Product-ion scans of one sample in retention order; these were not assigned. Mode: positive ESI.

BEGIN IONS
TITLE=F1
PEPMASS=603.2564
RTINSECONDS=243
365.136 100
337.095 22
261.114 20
366.136 19
261.082 11
485.138 10
585.498 10
291.037 10
407.080 10
409.092 9
337.127 9
368.155 8
409.029 8
409.993 8
337.051 8
408.079 8
491.226 8
373.021 7
397.963 7
160.982 7
254.971 7
265.081 7
END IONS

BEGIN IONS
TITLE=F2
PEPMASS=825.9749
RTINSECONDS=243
825.971 100
245.887 25
162.122 14
469.909 13
318.907 13
358.878 13
478.879 13
582.846 12
695.937 11
329.062 11
340.945 11
693.918 11
689.152 11
236.939 10
299.921 10
245.845 10
412.907 10
333.962 10
585.129 10
763.013 10
359.205 9
530.266 9
END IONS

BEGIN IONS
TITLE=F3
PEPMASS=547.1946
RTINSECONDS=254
337.104 100
338.107 23
233.078 12
END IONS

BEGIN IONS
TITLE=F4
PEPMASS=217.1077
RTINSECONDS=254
105.035 100
217.110 57
197.017 40
204.048 32
215.023 32
106.041 30
154.996 17
107.079 17
196.980 15
178.999 15
201.107 15
184.003 14
150.168 8
189.879 7
197.764 7
END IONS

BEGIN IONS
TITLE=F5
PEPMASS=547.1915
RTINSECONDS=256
337.101 100
338.106 18
233.081 13
339.109 4
END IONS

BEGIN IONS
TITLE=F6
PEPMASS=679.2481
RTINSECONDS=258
365.135 100
337.101 50
366.138 19
338.106 11
END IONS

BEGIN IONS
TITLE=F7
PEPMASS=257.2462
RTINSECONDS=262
257.244 100
239.152 23
131.103 18
158.921 14
163.069 14
178.989 13
229.080 10
219.090 6
125.130 6
END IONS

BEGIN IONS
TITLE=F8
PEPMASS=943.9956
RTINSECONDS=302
944.001 100
337.109 15
267.059 13
353.005 10
663.120 10
583.689 10
602.756 9
635.328 9
295.083 9
607.061 8
609.200 7
241.973 7
894.866 7
465.258 7
631.141 7
620.205 6
922.021 6
664.343 6
941.441 6
574.985 5
788.686 5
459.121 5
END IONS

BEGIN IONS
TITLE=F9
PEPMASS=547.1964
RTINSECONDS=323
337.103 100
338.110 26
233.075 17
338.070 7
END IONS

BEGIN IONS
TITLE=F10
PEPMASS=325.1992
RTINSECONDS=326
325.195 100
171.144 27
265.235 26
105.029 22
213.000 22
323.189 19
284.240 19
285.055 19
199.170 18
197.010 16
305.207 14
265.291 13
244.906 10
319.163 8
158.130 8
228.983 8
END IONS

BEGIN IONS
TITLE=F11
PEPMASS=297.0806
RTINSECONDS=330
225.041 100
257.227 90
281.056 82
226.030 62
225.016 55
131.081 54
256.269 49
257.257 43
239.202 42
266.996 37
283.016 35
285.065 35
96.091 34
163.903 22
178.840 22
295.237 21
143.921 20
END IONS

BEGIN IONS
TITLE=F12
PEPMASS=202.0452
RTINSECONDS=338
202.046 100
183.042 13
184.059 9
127.110 8
159.089 8
149.104 4
END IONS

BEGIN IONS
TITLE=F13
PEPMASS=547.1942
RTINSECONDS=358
337.103 100
338.107 18
233.080 17
337.039 9
338.076 6
END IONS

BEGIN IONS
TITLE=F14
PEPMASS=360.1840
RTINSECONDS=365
163.073 100
220.974 18
106.042 17
164.087 16
343.083 11
343.138 9
340.295 8
329.081 4
END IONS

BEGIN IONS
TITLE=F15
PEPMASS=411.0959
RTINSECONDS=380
411.090 100
267.091 7
364.235 6
192.062 5
321.207 4
148.053 4
213.248 4
313.151 4
381.174 4
390.863 3
223.104 3
275.005 3
200.897 2
219.105 2
230.239 2
END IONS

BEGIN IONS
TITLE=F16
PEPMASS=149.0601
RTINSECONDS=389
149.061 100
105.028 37
END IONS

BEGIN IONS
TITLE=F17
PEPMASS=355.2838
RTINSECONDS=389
313.294 100
331.314 71
117.067 52
313.242 44
350.232 33
353.081 29
353.282 17
105.018 14
337.046 14
261.003 12
END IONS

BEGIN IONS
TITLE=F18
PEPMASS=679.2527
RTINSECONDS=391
365.135 100
337.104 59
366.136 26
338.110 8
338.093 7
337.038 5
END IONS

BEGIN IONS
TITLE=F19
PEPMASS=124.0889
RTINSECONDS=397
124.088 100
123.092 19
123.962 8
124.250 5
END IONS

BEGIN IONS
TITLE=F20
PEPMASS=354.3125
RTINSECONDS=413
331.306 100
313.287 65
354.315 56
349.870 41
331.264 40
131.087 36
167.185 36
138.135 33
113.044 32
349.089 29
117.074 29
314.308 27
163.068 26
333.208 25
301.200 25
333.310 20
209.111 19
351.156 16
352.056 16
331.722 15
277.192 12
95.112 10
END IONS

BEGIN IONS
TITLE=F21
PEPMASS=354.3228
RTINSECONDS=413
331.298 100
332.297 40
222.049 30
240.228 26
287.056 23
230.119 22
267.062 20
313.293 20
315.151 18
337.093 17
163.078 16
333.314 15
268.984 11
203.059 9
184.994 8
332.367 7
333.868 5
END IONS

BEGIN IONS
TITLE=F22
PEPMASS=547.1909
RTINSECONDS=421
337.107 100
338.112 17
233.077 10
234.077 6
265.187 4
END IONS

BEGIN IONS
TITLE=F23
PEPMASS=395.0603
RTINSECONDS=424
337.107 100
125.098 18
195.124 17
233.081 13
393.275 13
338.083 12
353.254 9
341.330 6
362.735 6
242.958 6
293.063 6
297.861 6
END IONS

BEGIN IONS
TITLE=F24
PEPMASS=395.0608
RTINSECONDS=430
337.105 100
337.062 31
276.275 29
393.290 29
149.010 23
354.287 22
377.351 22
338.105 21
271.159 17
353.297 14
299.871 8
125.028 8
352.378 8
END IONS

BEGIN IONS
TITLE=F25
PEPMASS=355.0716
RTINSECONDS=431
331.289 100
313.287 79
353.278 71
118.066 59
234.085 49
332.297 47
284.992 45
108.060 44
145.096 44
268.976 44
222.049 42
85.048 38
189.127 38
321.294 36
294.970 35
285.019 33
330.844 32
297.368 27
331.039 27
227.157 17
353.060 14
END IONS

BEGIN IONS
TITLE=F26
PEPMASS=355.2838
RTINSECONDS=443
355.280 100
331.301 45
313.290 24
353.001 14
222.017 14
333.308 12
349.305 11
196.150 11
243.218 11
353.262 11
149.075 10
163.142 9
216.903 8
312.107 8
301.285 6
176.221 5
END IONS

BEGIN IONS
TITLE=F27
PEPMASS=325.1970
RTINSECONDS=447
325.200 100
167.152 28
266.262 21
189.149 21
265.255 21
158.959 18
323.280 12
211.933 12
323.177 9
128.987 7
135.843 7
300.120 7
323.139 5
END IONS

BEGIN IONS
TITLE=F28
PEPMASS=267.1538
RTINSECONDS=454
185.140 100
265.139 83
249.156 47
190.028 36
102.113 34
256.319 34
END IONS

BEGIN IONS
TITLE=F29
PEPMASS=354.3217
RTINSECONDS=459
354.318 100
331.301 92
332.298 33
175.087 29
331.258 29
351.328 24
226.956 22
218.073 21
93.038 20
295.278 20
314.297 19
117.072 18
313.299 18
336.288 17
235.986 14
229.063 13
222.051 12
196.138 7
299.325 7
349.311 7
END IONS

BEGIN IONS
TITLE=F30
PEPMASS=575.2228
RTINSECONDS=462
337.107 100
365.132 96
261.113 63
366.136 34
338.105 17
262.109 15
337.048 12
192.097 10
261.055 10
263.121 10
233.089 10
130.096 9
258.079 8
234.078 7
297.278 7
364.989 6
318.118 6
243.083 6
367.056 5
563.341 5
556.394 5
END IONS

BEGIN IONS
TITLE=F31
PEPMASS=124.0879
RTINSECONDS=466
124.088 100
124.065 20
124.033 19
123.047 16
END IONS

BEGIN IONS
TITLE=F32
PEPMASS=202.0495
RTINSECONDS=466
202.049 100
164.348 15
173.024 13
96.500 6
END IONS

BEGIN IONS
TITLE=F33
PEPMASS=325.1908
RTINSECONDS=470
323.280 100
265.251 97
109.069 90
206.070 79
285.280 73
308.182 56
265.149 54
267.116 52
211.138 46
247.255 39
144.821 27
277.863 25
END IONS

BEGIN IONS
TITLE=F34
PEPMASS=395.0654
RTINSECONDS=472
337.100 100
392.950 13
338.106 13
98.097 13
253.146 12
186.992 10
337.001 10
358.196 8
80.944 8
337.040 7
339.866 7
191.025 4
END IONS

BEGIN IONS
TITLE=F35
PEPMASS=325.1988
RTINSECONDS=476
325.203 100
286.245 18
323.307 11
279.900 8
282.160 4
END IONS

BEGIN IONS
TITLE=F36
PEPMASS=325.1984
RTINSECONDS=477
227.194 100
184.881 98
283.901 85
149.049 38
END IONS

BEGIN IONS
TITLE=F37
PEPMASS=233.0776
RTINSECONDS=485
233.078 100
230.116 3
END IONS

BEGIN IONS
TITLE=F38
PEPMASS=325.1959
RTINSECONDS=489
323.150 100
186.155 77
174.867 75
285.262 74
284.307 69
287.083 67
309.192 34
229.138 30
291.296 30
END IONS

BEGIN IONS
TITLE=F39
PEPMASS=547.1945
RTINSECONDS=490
337.104 100
233.068 13
338.103 12
338.780 5
539.963 5
309.193 4
END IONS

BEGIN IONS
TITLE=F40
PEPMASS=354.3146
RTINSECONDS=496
354.315 100
331.296 97
313.286 34
95.018 22
117.075 18
135.089 15
166.095 13
349.214 12
332.291 12
99.063 11
302.898 11
337.315 10
314.278 10
216.911 9
332.311 9
97.103 9
352.296 8
349.075 8
349.320 8
264.246 7
334.386 7
349.265 7
END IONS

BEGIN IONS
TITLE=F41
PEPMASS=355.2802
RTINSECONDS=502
355.277 100
117.075 18
88.104 18
230.117 17
333.307 16
332.313 13
331.312 11
289.289 10
255.058 8
137.063 5
END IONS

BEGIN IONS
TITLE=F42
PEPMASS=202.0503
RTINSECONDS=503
202.049 100
132.973 16
177.948 10
135.842 6
END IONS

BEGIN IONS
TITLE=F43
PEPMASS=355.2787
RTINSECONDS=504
355.282 100
217.041 12
240.055 8
353.271 8
167.188 7
92.918 7
333.296 7
233.081 7
336.231 6
162.861 5
182.130 3
85.102 3
187.952 3
END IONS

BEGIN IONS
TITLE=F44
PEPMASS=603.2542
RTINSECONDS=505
365.130 100
261.110 36
233.145 12
262.113 10
337.115 10
117.085 9
366.117 9
321.286 9
261.044 7
284.900 7
261.064 7
255.187 7
337.077 6
600.463 6
505.450 6
563.395 6
337.021 5
348.309 5
363.338 5
321.255 5
287.111 5
588.339 5
END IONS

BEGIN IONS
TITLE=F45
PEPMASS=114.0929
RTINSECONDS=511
114.090 100
99.290 6
END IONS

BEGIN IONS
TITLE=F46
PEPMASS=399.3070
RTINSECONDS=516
397.309 100
379.136 87
233.059 69
184.874 67
337.091 58
296.308 51
105.883 26
END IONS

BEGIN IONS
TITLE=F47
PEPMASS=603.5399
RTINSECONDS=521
365.139 100
603.544 93
366.142 54
261.103 50
337.095 28
277.247 25
321.281 21
353.121 18
147.114 16
278.183 16
253.209 15
585.547 15
169.099 14
311.263 14
323.244 14
394.241 14
585.503 14
261.068 13
197.161 13
257.226 13
478.790 13
295.253 13
END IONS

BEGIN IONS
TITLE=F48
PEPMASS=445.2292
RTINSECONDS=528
445.227 100
443.333 39
315.103 28
251.070 19
259.037 16
204.924 14
101.069 14
163.139 13
179.050 12
230.994 11
443.258 10
343.985 10
359.013 9
383.367 9
334.099 9
383.131 8
389.147 8
443.078 8
391.387 7
181.895 6
367.171 4
END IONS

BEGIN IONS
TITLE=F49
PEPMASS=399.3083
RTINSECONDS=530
337.113 100
261.114 85
397.293 76
301.822 72
338.116 69
397.195 68
336.984 66
226.154 59
231.146 54
397.346 54
355.782 28
382.333 28
241.196 26
377.390 26
379.243 21
251.236 16
END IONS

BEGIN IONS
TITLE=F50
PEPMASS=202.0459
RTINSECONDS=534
202.049 100
95.675 4
181.234 4
END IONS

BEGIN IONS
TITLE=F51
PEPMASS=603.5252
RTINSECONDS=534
603.532 100
365.142 28
585.524 22
309.260 17
264.208 15
351.236 15
337.308 14
323.296 14
491.455 12
394.364 11
123.116 10
313.267 10
361.308 10
211.169 10
587.557 10
187.143 10
510.439 10
231.208 9
419.394 9
527.419 9
183.137 9
179.147 9
END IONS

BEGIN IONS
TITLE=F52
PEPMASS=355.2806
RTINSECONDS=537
266.248 100
213.152 59
353.242 53
222.059 41
311.812 24
268.071 23
290.049 23
END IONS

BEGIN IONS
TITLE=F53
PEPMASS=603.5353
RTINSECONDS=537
603.531 100
365.138 74
211.173 40
237.219 39
323.282 34
401.353 32
299.201 32
232.178 30
133.086 29
527.473 29
323.309 28
407.390 28
207.155 27
337.103 27
376.381 27
113.093 27
337.337 27
261.130 26
149.100 26
263.116 26
121.104 25
509.453 25
END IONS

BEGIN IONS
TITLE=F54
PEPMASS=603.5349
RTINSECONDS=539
603.531 100
365.129 55
261.118 43
365.087 30
366.143 25
383.284 22
295.252 22
365.325 22
381.267 21
252.188 21
291.267 18
601.527 18
601.503 17
233.073 16
282.214 16
208.181 15
338.315 15
365.026 15
527.286 15
107.084 15
237.095 15
277.215 15
END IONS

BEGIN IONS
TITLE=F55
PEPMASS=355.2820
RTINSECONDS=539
355.279 100
222.052 7
353.332 6
298.150 5
223.948 3
125.928 3
138.162 3
END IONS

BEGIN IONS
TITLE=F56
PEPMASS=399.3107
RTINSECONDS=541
399.311 100
337.080 15
163.072 12
233.138 10
397.280 10
397.410 10
219.207 10
338.095 8
163.160 5
322.963 4
217.278 4
END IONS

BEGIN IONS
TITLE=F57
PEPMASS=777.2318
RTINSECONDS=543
371.101 100
355.068 67
299.062 60
445.122 44
285.006 38
372.098 35
223.063 29
225.042 24
341.017 22
281.043 22
373.097 21
297.083 21
224.056 20
503.138 18
503.109 18
357.064 17
359.019 17
447.097 17
520.143 16
430.079 16
266.999 15
301.057 15
END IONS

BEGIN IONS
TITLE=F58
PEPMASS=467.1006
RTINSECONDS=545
467.099 100
124.089 6
448.113 4
300.067 3
251.122 3
261.084 3
212.229 3
447.123 3
361.024 3
305.131 3
352.386 2
113.088 2
356.035 2
446.347 2
449.416 2
265.181 1
289.050 1
395.944 1
END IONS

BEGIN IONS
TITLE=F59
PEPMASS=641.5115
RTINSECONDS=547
641.508 100
325.196 13
337.117 5
565.448 4
323.299 3
157.119 3
270.286 3
365.136 3
338.117 3
603.573 3
622.529 3
323.200 3
337.067 3
340.068 3
375.931 3
639.613 3
291.222 3
325.318 3
326.291 3
624.572 3
326.203 2
139.112 2
END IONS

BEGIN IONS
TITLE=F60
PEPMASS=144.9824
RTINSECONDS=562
144.979 100
121.965 44
121.932 17
102.066 9
118.075 3
END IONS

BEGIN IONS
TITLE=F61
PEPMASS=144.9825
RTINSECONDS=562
121.968 100
92.951 19
122.973 11
131.964 11
85.034 9
133.926 8
118.964 7
END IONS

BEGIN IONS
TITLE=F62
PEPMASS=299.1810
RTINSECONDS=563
137.130 100
297.240 91
281.151 88
261.153 83
95.075 79
264.006 31
278.905 31
END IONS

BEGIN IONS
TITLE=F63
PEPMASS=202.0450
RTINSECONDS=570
202.048 100
132.992 21
179.961 21
197.999 20
154.000 16
196.964 16
132.867 8
END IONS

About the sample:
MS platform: maXis
Run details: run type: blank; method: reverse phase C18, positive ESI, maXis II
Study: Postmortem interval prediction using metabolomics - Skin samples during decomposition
